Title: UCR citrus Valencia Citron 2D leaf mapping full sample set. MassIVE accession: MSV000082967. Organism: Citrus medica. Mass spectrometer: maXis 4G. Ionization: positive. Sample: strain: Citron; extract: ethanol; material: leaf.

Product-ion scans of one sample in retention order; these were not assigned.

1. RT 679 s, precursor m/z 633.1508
Peak|Peak m/z|abundance
1|137.0511|2
2|150.0455|1
3|167.0527|1
4|193.0938|1
5|208.0320|1
6|209.0336|1
7|223.0688|1
8|225.0459|2
9|226.0513|3
10|248.0819|1
11|267.0053|3
12|270.9724|2
13|297.0745|1
14|299.0722|2
15|299.0999|1
16|301.0622|2
17|303.0310|1
18|306.9388|1
19|336.1101|1
20|355.0616|2
21|356.0657|1
22|357.0713|4
23|362.0289|1
24|371.0946|3
25|372.1060|4
26|373.0979|7
27|374.0950|3
28|375.1135|1
29|398.2863|1
30|418.2368|2
31|447.1125|3
32|462.0303|2
33|520.1316|2
34|614.1800|2
35|630.3161|1
36|633.1485|100

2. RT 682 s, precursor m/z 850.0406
Peak|Peak m/z|abundance
1|160.0424|6
2|226.9175|6
3|245.9484|12
4|247.9131|5
5|249.0911|11
6|256.9620|8
7|293.2081|6
8|296.8932|6
9|307.8817|7
10|402.1360|7
11|403.9558|5
12|428.8759|4
13|440.8230|6
14|469.9631|5
15|481.2084|5
16|495.8123|5
17|544.1065|5
18|584.9525|5
19|629.8714|6
20|635.9709|4
21|646.5862|4
22|656.9673|5
23|666.8381|5
24|667.8646|5
25|675.9913|9
26|694.9969|8
27|707.5634|7
28|737.6683|7
29|804.0121|5
30|807.2160|5
31|808.0002|100
32|808.9915|19
33|809.9871|7
34|810.9928|4
35|811.7661|6
36|845.5956|4

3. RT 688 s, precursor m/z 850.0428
Peak|Peak m/z|abundance
1|175.9849|5
2|189.1157|8
3|208.9188|6
4|227.9119|9
5|245.9358|6
6|300.1675|5
7|329.9834|8
8|334.1403|9
9|339.2882|5
10|339.9361|6
11|359.9485|12
12|365.2226|9
13|414.2670|8
14|431.3118|7
15|454.9251|8
16|520.6578|6
17|543.9536|6
18|562.0779|9
19|563.9768|10
20|574.0378|5
21|607.7561|5
22|608.3951|5
23|616.5815|6
24|619.4702|6
25|621.4753|6
26|666.7372|7
27|675.9412|10
28|675.9869|12
29|681.5426|7
30|685.4761|8
31|693.9346|6
32|808.0024|100
33|808.9534|6
34|809.0044|11
35|848.0355|7
36|850.0430|33

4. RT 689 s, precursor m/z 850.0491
Peak|Peak m/z|abundance
1|137.0601|5
2|193.9946|7
3|205.9863|8
4|232.9220|5
5|245.9438|6
6|248.9230|7
7|251.1210|8
8|259.9470|8
9|260.0288|5
10|266.9284|6
11|299.9250|5
12|302.8235|6
13|339.9412|5
14|400.7426|5
15|411.9562|6
16|489.2332|5
17|515.9779|6
18|519.3842|5
19|547.6244|6
20|575.6539|7
21|591.7036|8
22|593.2707|7
23|655.2344|5
24|655.9796|10
25|673.3729|6
26|675.9852|7
27|677.8574|8
28|707.8344|6
29|713.5786|7
30|733.1776|6
31|807.8820|6
32|808.0067|100
33|809.0128|14
34|846.5286|6
35|846.6536|6
36|850.0444|35

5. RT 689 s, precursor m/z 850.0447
Peak|Peak m/z|abundance
1|102.9849|11
2|121.0275|12
3|194.0184|14
4|228.9137|9
5|234.9617|10
6|236.9621|7
7|251.0894|9
8|295.8889|8
9|332.9698|9
10|339.9437|9
11|411.9210|12
12|416.3499|9
13|431.9477|9
14|437.9914|13
15|440.9864|6
16|453.0057|8
17|460.9646|6
18|498.9680|12
19|562.4471|7
20|563.9540|14
21|588.5532|7
22|592.9658|8
23|596.9346|11
24|635.9778|7
25|658.9048|7
26|665.1177|9
27|673.9550|14
28|675.9852|11
29|685.6604|7
30|759.0623|8
31|778.4461|8
32|795.2639|15
33|807.9923|100
34|809.0087|16
35|809.0661|9
36|809.9955|9

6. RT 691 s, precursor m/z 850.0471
Peak|Peak m/z|abundance
1|112.0877|8
2|149.9459|10
3|210.9167|9
4|216.9536|12
5|235.9834|9
6|236.9671|11
7|245.0108|20
8|247.9350|17
9|248.9154|6
10|250.9825|12
11|255.1313|8
12|257.1306|12
13|261.9055|6
14|294.9149|10
15|294.9749|11
16|317.9403|10
17|319.9319|8
18|360.7787|10
19|370.7145|5
20|402.9633|8
21|452.9482|8
22|563.9684|6
23|599.8348|7
24|654.2228|6
25|677.9785|9
26|680.8648|7
27|685.4285|10
28|792.5266|6
29|807.9971|100
30|808.9637|18
31|809.0141|18
32|846.0444|8

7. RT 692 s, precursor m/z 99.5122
Peak|Peak m/z|abundance
1|84.9940|11
2|88.0037|100
3|97.0074|58
4|98.0111|58

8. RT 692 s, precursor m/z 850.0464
Peak|Peak m/z|abundance
1|150.0320|10
2|168.0347|6
3|217.0518|10
4|225.1054|10
5|245.9329|10
6|247.9310|7
7|255.1658|6
8|281.8999|6
9|286.0194|9
10|292.8550|12
11|292.9222|8
12|293.9015|8
13|299.9231|7
14|309.1333|8
15|319.9395|8
16|324.9308|6
17|408.9992|8
18|413.8887|8
19|431.9389|14
20|459.2201|11
21|473.0430|8
22|516.2680|7
23|523.9667|9
24|613.1441|9
25|618.9659|8
26|641.9965|11
27|653.1705|8
28|661.7584|13
29|676.9608|8
30|770.1057|7
31|792.5402|9
32|801.4595|8
33|808.0024|100
34|809.0135|29
35|809.9815|7
36|847.7147|8

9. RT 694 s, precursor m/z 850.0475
Peak|Peak m/z|abundance
1|183.9674|11
2|193.9927|11
3|212.9184|7
4|228.9196|7
5|248.9077|6
6|261.1138|6
7|267.9943|6
8|319.9403|5
9|320.9014|6
10|359.9525|8
11|426.8224|5
12|430.9153|8
13|433.9462|7
14|482.0094|10
15|501.4155|5
16|541.9704|5
17|543.9622|14
18|554.7258|6
19|564.9883|9
20|588.5507|7
21|610.6566|5
22|614.7116|5
23|662.7177|5
24|676.9771|5
25|681.5369|7
26|695.0372|6
27|703.4896|5
28|767.9866|6
29|807.5512|8
30|808.0049|100
31|808.0771|6
32|808.4462|6
33|808.9103|12
34|809.0064|37
35|828.4766|5
36|850.0401|10

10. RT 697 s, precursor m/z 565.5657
Peak|Peak m/z|abundance
1|123.1160|14
2|209.0800|7
3|281.2996|28
4|282.2105|7
5|282.2436|8
6|282.2773|73
7|283.0840|6
8|283.2884|19
9|284.2899|12
10|299.3104|18
11|309.3267|29
12|310.3126|93
13|311.3144|16
14|323.1319|7
15|327.3381|15
16|329.3446|12
17|373.7577|10
18|393.2870|12
19|410.7430|9
20|447.2142|7
21|462.2247|7
22|502.2945|7
23|505.4297|10
24|516.7869|5
25|517.8636|5
26|541.0247|8
27|546.9266|12
28|563.2600|7
29|563.2986|8
30|563.3414|7
31|563.7224|6
32|565.5714|100

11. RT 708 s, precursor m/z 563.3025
Peak|Peak m/z|abundance
1|163.1194|1
2|184.9034|1
3|205.0656|1
4|281.2969|3
5|282.2785|5
6|299.3078|4
7|310.3093|5
8|311.3173|1
9|312.3126|1
10|327.3416|4
11|391.1853|1
12|403.1801|1
13|405.2016|2
14|419.1094|1
15|419.2303|3
16|420.2318|1
17|433.1941|2
18|435.2504|9
19|436.2737|1
20|445.8618|1
21|447.2210|6
22|448.2191|3
23|448.2571|1
24|461.2221|2
25|462.2351|1
26|490.2375|1
27|492.9572|1
28|507.2733|3
29|515.9890|1
30|535.2596|1
31|535.3236|1
32|536.2617|1
33|536.3087|2
34|542.3030|2
35|561.2456|1
36|563.3026|100

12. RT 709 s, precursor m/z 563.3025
Peak|Peak m/z|abundance
1|140.0675|6
2|152.0592|7
3|190.9363|5
4|215.8699|5
5|240.1995|8
6|247.0563|7
7|281.1281|5
8|282.2790|23
9|283.2909|7
10|309.3159|11
11|310.2642|8
12|310.3132|20
13|311.3176|17
14|327.3368|5
15|341.1608|6
16|360.8980|6
17|388.1946|6
18|406.2201|6
19|419.2256|8
20|419.2565|7
21|421.2583|5
22|433.2413|6
23|434.1933|7
24|434.2456|8
25|436.2542|8
26|461.2549|5
27|490.7410|8
28|521.0329|6
29|533.2501|5
30|535.2509|10
31|535.3036|7
32|536.2836|5
33|548.2813|7
34|561.3378|12
35|561.4194|8
36|563.3015|100

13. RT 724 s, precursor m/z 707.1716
Peak|Peak m/z|abundance
1|80.9451|4
2|148.9554|4
3|151.0665|5
4|177.0608|4
5|183.9531|4
6|216.0027|4
7|258.0237|3
8|277.1361|5
9|278.9007|4
10|293.1336|3
11|307.1905|4
12|323.1425|4
13|333.8080|3
14|359.0202|3
15|359.0721|3
16|384.2293|5
17|408.9397|3
18|416.8994|3
19|431.0547|3
20|447.1157|3
21|449.8251|4
22|452.7263|3
23|477.9856|5
24|519.4786|2
25|580.0002|7
26|614.8091|5
27|622.0193|4
28|623.6971|4
29|629.6638|2
30|667.9163|3
31|681.4299|3
32|704.5960|4
33|704.9954|4
34|707.1644|100

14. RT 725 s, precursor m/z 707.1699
Peak|Peak m/z|abundance
1|125.0320|1
2|151.0259|2
3|165.0738|1
4|167.0556|3
5|194.9989|1
6|222.0958|1
7|225.0462|4
8|241.0924|2
9|241.2304|2
10|297.0882|2
11|299.0710|3
12|304.0602|1
13|342.7638|2
14|346.8798|2
15|372.1335|3
16|373.1024|4
17|375.1049|2
18|376.0881|1
19|386.0009|2
20|429.1035|2
21|431.0931|2
22|446.1151|3
23|447.1184|2
24|447.7468|2
25|451.1134|2
26|465.8629|2
27|506.1041|1
28|536.6988|2
29|591.8234|1
30|600.0604|2
31|614.7753|1
32|622.0265|3
33|622.0804|2
34|643.5225|1
35|668.8268|1
36|707.1688|100

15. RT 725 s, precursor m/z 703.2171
Peak|Peak m/z|abundance
1|149.0299|14
2|149.0479|30
3|167.0544|21
4|183.9062|21
5|215.0168|15
6|223.0621|53
7|225.0387|29
8|239.0990|32
9|248.9887|19
10|250.9663|35
11|259.2434|16
12|263.2564|17
13|266.9956|30
14|268.9979|17
15|281.0431|21
16|283.0468|15
17|285.0085|29
18|299.0647|78
19|300.0613|40
20|301.0602|23
21|317.0892|15
22|339.0348|17
23|341.0125|18
24|343.1113|20
25|355.0717|73
26|357.0641|35
27|359.0254|24
28|360.0211|23
29|362.9321|15
30|371.1072|100
31|372.1102|24
32|429.0907|30
33|445.1112|33
34|446.1214|38
35|447.1198|67
36|448.1271|20

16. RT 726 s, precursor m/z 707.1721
Peak|Peak m/z|abundance
1|87.0815|3
2|121.0932|5
3|141.1132|3
4|168.0466|4
5|176.9699|6
6|197.0817|3
7|206.8604|5
8|226.0400|4
9|230.9869|3
10|281.0482|4
11|324.9869|4
12|339.8644|4
13|339.9339|5
14|346.7814|4
15|350.9057|4
16|356.0670|4
17|359.0213|3
18|360.0280|3
19|371.0986|3
20|372.1008|8
21|373.0916|5
22|375.8152|4
23|416.1800|5
24|433.0876|3
25|442.3186|3
26|446.1111|4
27|452.1415|3
28|459.2051|4
29|585.1801|3
30|619.2939|3
31|663.9596|3
32|665.9371|3
33|670.1694|3
34|704.2003|3
35|705.5178|6
36|707.1696|100

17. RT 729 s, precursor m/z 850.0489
Peak|Peak m/z|abundance
1|145.0120|10
2|185.9463|10
3|228.9167|8
4|230.9266|8
5|243.9491|7
6|246.0180|14
7|246.9259|8
8|247.9302|8
9|295.0555|7
10|359.9445|9
11|379.8462|6
12|411.9528|7
13|442.3053|8
14|538.8553|5
15|548.0854|5
16|560.8912|4
17|593.6721|7
18|601.9607|9
19|675.9702|9
20|693.9944|14
21|695.9808|7
22|797.5195|21
23|808.0054|100
24|808.0878|6
25|808.9453|8
26|809.0209|16
27|846.4470|6
28|850.0564|10

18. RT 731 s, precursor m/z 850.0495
Peak|Peak m/z|abundance
1|223.9296|10
2|237.1146|7
3|246.9236|14
4|247.1341|7
5|254.9743|13
6|283.9858|7
7|289.9443|9
8|292.1636|6
9|317.8905|9
10|322.9241|9
11|333.1309|10
12|345.9497|11
13|375.2122|9
14|379.0250|9
15|411.1780|11
16|429.9587|7
17|431.0520|9
18|431.9179|7
19|441.3072|6
20|442.0200|10
21|443.8362|7
22|461.9782|6
23|478.9944|7
24|543.9807|6
25|549.7308|9
26|563.9794|14
27|574.4916|8
28|615.9591|6
29|625.8185|6
30|655.9669|9
31|669.7714|7
32|675.9796|17
33|807.9484|11
34|807.9994|100
35|809.0068|29
36|809.9831|6

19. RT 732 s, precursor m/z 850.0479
Peak|Peak m/z|abundance
1|118.0858|6
2|164.9561|5
3|184.8900|6
4|212.9099|12
5|223.9353|7
6|245.9337|5
7|245.9895|8
8|266.9298|6
9|295.1655|7
10|319.9419|16
11|407.9506|5
12|410.9450|4
13|431.9331|8
14|451.9545|5
15|452.9579|5
16|454.0739|5
17|471.1131|5
18|500.9798|4
19|516.9970|6
20|521.9650|9
21|543.9470|11
22|583.9767|7
23|584.0094|5
24|613.8480|5
25|655.9836|5
26|661.8550|5
27|676.9779|5
28|677.3764|6
29|721.0836|4
30|744.9561|5
31|789.9963|5
32|808.0074|100
33|808.9937|9
34|823.5475|6
35|848.3572|5
36|850.0598|14

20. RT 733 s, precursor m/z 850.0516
Peak|Peak m/z|abundance
1|183.9520|10
2|202.9249|7
3|227.9392|8
4|242.9220|11
5|245.9332|8
6|246.9406|10
7|268.9276|10
8|320.9125|8
9|332.1576|10
10|337.9341|14
11|352.1019|15
12|371.9832|8
13|381.1866|8
14|431.9495|8
15|451.9601|14
16|469.1996|12
17|485.9066|8
18|513.9446|8
19|520.6383|9
20|548.9445|9
21|563.9778|8
22|585.4456|8
23|587.5854|8
24|596.9293|11
25|609.9296|11
26|641.0667|8
27|675.9668|13
28|676.0096|8
29|677.8256|7
30|691.0886|8
31|756.7111|8
32|807.9833|100
33|808.0367|30
34|808.9189|13
35|809.0082|17
36|846.4561|7

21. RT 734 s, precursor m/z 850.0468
Peak|Peak m/z|abundance
1|232.9065|7
2|234.9628|5
3|243.9355|5
4|245.9310|7
5|248.9181|20
6|252.8906|8
7|263.9552|8
8|287.0018|7
9|287.9995|8
10|317.9343|9
11|318.8838|10
12|318.9232|6
13|329.0478|11
14|359.9486|7
15|361.9576|7
16|418.9400|4
17|451.9420|9
18|523.9614|6
19|525.9761|11
20|543.9432|8
21|560.4954|4
22|579.8205|14
23|623.4241|9
24|636.3525|9
25|636.9606|7
26|655.9811|8
27|674.7390|8
28|682.9916|9
29|692.0790|5
30|694.0477|7
31|733.0922|8
32|767.5657|7
33|805.9688|9
34|808.0005|100
35|809.0028|25
36|845.5732|5

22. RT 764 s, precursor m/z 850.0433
Peak|Peak m/z|abundance
1|165.9342|9
2|184.8838|6
3|186.9615|10
4|205.9170|8
5|208.9719|7
6|215.9994|8
7|216.9650|10
8|227.9220|7
9|245.9393|28
10|246.9315|7
11|256.9863|10
12|297.9281|8
13|315.9413|7
14|340.9254|6
15|344.2213|10
16|350.9661|7
17|357.1487|10
18|369.2232|7
19|370.9754|7
20|409.9807|8
21|451.8643|7
22|473.9504|9
23|503.7654|7
24|530.7024|6
25|543.9480|7
26|578.9789|8
27|592.8367|7
28|655.9682|6
29|661.0071|6
30|665.7231|12
31|785.5527|7
32|807.9998|100
33|808.5753|7
34|808.9966|8
35|846.5730|7
36|850.0505|8

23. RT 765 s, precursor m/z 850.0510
Peak|Peak m/z|abundance
1|155.9769|7
2|210.9198|6
3|229.9217|6
4|233.1733|5
5|245.9326|15
6|246.9214|6
7|248.9185|6
8|281.9745|6
9|282.0857|5
10|310.9332|8
11|319.9288|7
12|357.9587|5
13|359.9544|5
14|388.9901|5
15|399.1983|4
16|443.0273|5
17|447.3456|6
18|451.9416|5
19|465.8531|5
20|471.9597|5
21|503.9458|6
22|541.0945|5
23|585.0638|6
24|600.8409|6
25|642.5400|4
26|675.9646|11
27|717.0502|5
28|732.9451|5
29|778.9109|6
30|795.5562|5
31|807.9985|100
32|808.0618|8
33|808.9954|14
34|810.0025|9
35|811.5464|5
36|814.3300|5

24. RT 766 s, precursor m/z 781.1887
Peak|Peak m/z|abundance
1|80.9491|2
2|191.2033|1
3|207.0274|1
4|223.0314|2
5|223.0637|7
6|224.0636|2
7|225.0372|2
8|266.9975|2
9|282.0536|1
10|283.0428|1
11|285.0132|3
12|298.0753|2
13|299.0536|2
14|300.0254|1
15|300.0638|3
16|301.0635|4
17|303.0622|1
18|355.0709|5
19|356.0692|3
20|357.0670|2
21|359.0236|2
22|360.0376|2
23|360.0817|1
24|371.1048|6
25|372.1037|3
26|373.1148|5
27|374.0983|3
28|375.1013|2
29|429.0892|2
30|445.1337|2
31|505.1106|1
32|693.9730|3
33|736.0152|2
34|771.8482|1
35|778.2214|2
36|781.1875|100

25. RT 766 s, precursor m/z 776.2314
Peak|Peak m/z|abundance
1|147.0827|15
2|167.0541|12
3|208.0356|17
4|209.0089|17
5|216.9237|18
6|223.0626|27
7|224.0417|15
8|224.0701|21
9|225.0417|50
10|226.0411|16
11|257.9141|12
12|266.9969|27
13|281.0515|23
14|282.0465|14
15|285.0110|24
16|286.0113|19
17|287.0192|20
18|297.0840|15
19|299.0615|54
20|300.0638|44
21|342.0277|11
22|355.0664|86
23|355.1754|12
24|357.0635|17
25|359.0299|51
26|371.1080|100
27|372.1017|22
28|429.0890|20
29|430.0888|27
30|440.8151|11
31|445.1220|42
32|446.0439|12
33|446.1215|29
34|447.1142|18
35|503.1146|17
36|694.0000|15

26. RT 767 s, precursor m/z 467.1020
Peak|Peak m/z|abundance
1|132.9892|22
2|161.0188|7
3|190.8983|5
4|216.0016|11
5|238.0352|9
6|267.8018|6
7|267.8790|10
8|277.1054|9
9|297.1126|6
10|297.1341|8
11|300.9809|12
12|304.2880|6
13|366.7551|8
14|367.2046|13
15|431.0845|6
16|452.8297|8
17|465.1174|5
18|465.2524|5
19|467.1005|100

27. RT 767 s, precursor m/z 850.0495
Peak|Peak m/z|abundance
1|164.9538|7
2|166.0940|9
3|173.9775|15
4|175.9870|16
5|212.9696|10
6|222.0755|9
7|241.9953|7
8|291.1487|9
9|297.9521|6
10|339.9381|18
11|340.1456|9
12|358.9724|8
13|366.9203|7
14|373.1645|9
15|389.0802|8
16|429.1312|7
17|441.3102|10
18|443.0571|10
19|478.8325|7
20|526.8434|6
21|543.9749|7
22|637.0237|7
23|675.9863|16
24|683.3652|9
25|695.9469|7
26|710.9978|7
27|711.2288|6
28|785.1890|10
29|795.2675|9
30|807.9977|100
31|808.1228|9
32|809.0038|25
33|813.7619|7
34|830.5283|7
35|847.3438|7
36|850.0493|11

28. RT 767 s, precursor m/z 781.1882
Peak|Peak m/z|abundance
1|149.0456|9
2|169.0584|4
3|209.0290|4
4|223.1310|5
5|239.0800|4
6|243.9427|10
7|281.1157|4
8|299.0542|5
9|300.0608|4
10|310.1474|3
11|311.1477|4
12|327.8142|4
13|355.0586|3
14|360.0210|4
15|372.0995|8
16|372.1284|7
17|430.0841|8
18|431.0815|4
19|439.8699|5
20|445.1058|6
21|447.1206|6
22|451.9369|4
23|469.8113|4
24|482.9406|4
25|513.9880|4
26|530.6803|3
27|533.4391|3
28|590.4780|4
29|614.7822|4
30|693.9962|11
31|694.9918|12
32|715.9075|4
33|736.0199|9
34|778.5412|4
35|779.4880|17
36|781.1889|100

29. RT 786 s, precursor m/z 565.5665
Peak|Peak m/z|abundance
1|80.9468|4
2|104.9927|7
3|107.9658|5
4|123.0340|6
5|179.1811|5
6|216.0035|4
7|262.8337|3
8|281.2961|20
9|282.2798|100
10|283.2832|21
11|291.1325|4
12|299.2770|4
13|299.3058|32
14|300.3109|4
15|302.3724|3
16|309.3278|18
17|310.2767|3
18|310.3129|92
19|311.3153|26
20|327.3339|10
21|327.8163|7
22|339.1473|6
23|359.2698|3
24|393.2198|6
25|397.2999|3
26|413.7257|5
27|459.1460|4
28|495.2110|5
29|563.1567|4
30|563.2644|5
31|564.0038|4
32|565.5706|88

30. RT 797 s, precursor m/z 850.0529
Peak|Peak m/z|abundance
1|169.0249|12
2|173.0059|13
3|183.1033|10
4|191.1091|11
5|204.1497|12
6|208.9308|13
7|233.9844|7
8|235.9826|12
9|248.9174|8
10|273.9521|9
11|285.0059|8
12|314.9347|8
13|315.9237|8
14|317.9313|12
15|319.9356|8
16|348.9729|7
17|389.2327|13
18|391.9211|11
19|397.3009|8
20|439.1055|10
21|450.9548|11
22|459.9951|7
23|497.1802|7
24|543.9910|12
25|563.9824|9
26|573.3538|9
27|581.9753|13
28|675.9637|11
29|676.9761|10
30|688.3401|9
31|719.6772|11
32|746.5461|9
33|807.4716|9
34|807.9977|100
35|808.9176|14
36|809.0031|23
